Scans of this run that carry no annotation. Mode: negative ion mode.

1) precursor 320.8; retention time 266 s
320.8 100

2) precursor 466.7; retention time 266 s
126.9 100 | 126.9 95

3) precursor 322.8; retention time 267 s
126.9 100

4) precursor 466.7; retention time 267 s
126.9 100 | 242.9 19

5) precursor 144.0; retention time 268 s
126.0 8 | 144.0 100

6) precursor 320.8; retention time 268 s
114.0 100

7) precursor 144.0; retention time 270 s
144.0 100

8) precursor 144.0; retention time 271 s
116.1 24 | 144.0 100

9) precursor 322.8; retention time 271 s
126.9 100

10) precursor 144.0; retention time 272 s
144.0 100

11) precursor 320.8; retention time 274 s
126.9 100 | 253.1 92

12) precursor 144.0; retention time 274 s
126.0 6 | 144.0 100

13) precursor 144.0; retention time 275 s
116.0 6 | 144.0 100

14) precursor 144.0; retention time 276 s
115.0 4 | 144.0 100

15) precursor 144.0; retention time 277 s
115.0 12 | 116.1 12 | 144.0 100

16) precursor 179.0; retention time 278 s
136.0 29 | 178.8 100 | 179.0 33

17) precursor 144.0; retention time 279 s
115.0 7 | 144.0 100

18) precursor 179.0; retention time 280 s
120.0 48 | 178.8 100 | 179.0 60

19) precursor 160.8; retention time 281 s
101.0 100

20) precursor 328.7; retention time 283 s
160.8 100

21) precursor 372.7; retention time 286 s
160.8 100

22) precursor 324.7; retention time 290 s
160.8 100

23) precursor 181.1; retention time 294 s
180.8 100

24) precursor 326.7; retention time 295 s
158.8 56 | 160.8 100

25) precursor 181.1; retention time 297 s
180.8 100

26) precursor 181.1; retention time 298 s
180.8 100

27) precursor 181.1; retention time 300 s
180.8 100

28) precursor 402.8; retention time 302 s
126.9 53 | 141.0 9 | 274.0 10 | 402.8 100

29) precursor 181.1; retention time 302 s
180.8 100

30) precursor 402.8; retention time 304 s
126.9 100 | 158.8 18 | 160.8 16 | 287.1 19 | 402.8 55

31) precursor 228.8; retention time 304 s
123.0 100

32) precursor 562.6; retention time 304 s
180.0 22 | 216.8 26 | 318.8 30 | 320.8 65 | 320.8 28 | 321.8 88 | 322.8 28 | 322.8 100 | 400.7 99 | 402.7 84 | 482.7 29

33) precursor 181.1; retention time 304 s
121.0 29 | 180.8 28 | 180.8 100

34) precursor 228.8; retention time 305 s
126.9 100

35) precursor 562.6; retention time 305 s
126.9 64 | 319.8 46 | 320.8 21 | 320.8 58 | 321.8 44 | 322.8 28 | 323.8 27 | 324.8 20 | 400.7 100 | 402.7 72

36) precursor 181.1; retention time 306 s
100.9 90 | 180.8 100

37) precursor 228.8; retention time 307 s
126.9 100

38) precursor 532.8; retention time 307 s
126.9 100 | 370.9 20 | 371.0 22 | 373.0 23

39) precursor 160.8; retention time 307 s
110.2 100

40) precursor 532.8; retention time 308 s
126.9 100 | 371.0 76 | 372.0 41 | 387.6 30 | 526.6 41

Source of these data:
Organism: Asparagopsis taxiformis
Mass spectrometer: Bruker timsTOF
Sample: material: gametophyte thalli; sampling year: 2023; time: Winter; sample source: sample
Data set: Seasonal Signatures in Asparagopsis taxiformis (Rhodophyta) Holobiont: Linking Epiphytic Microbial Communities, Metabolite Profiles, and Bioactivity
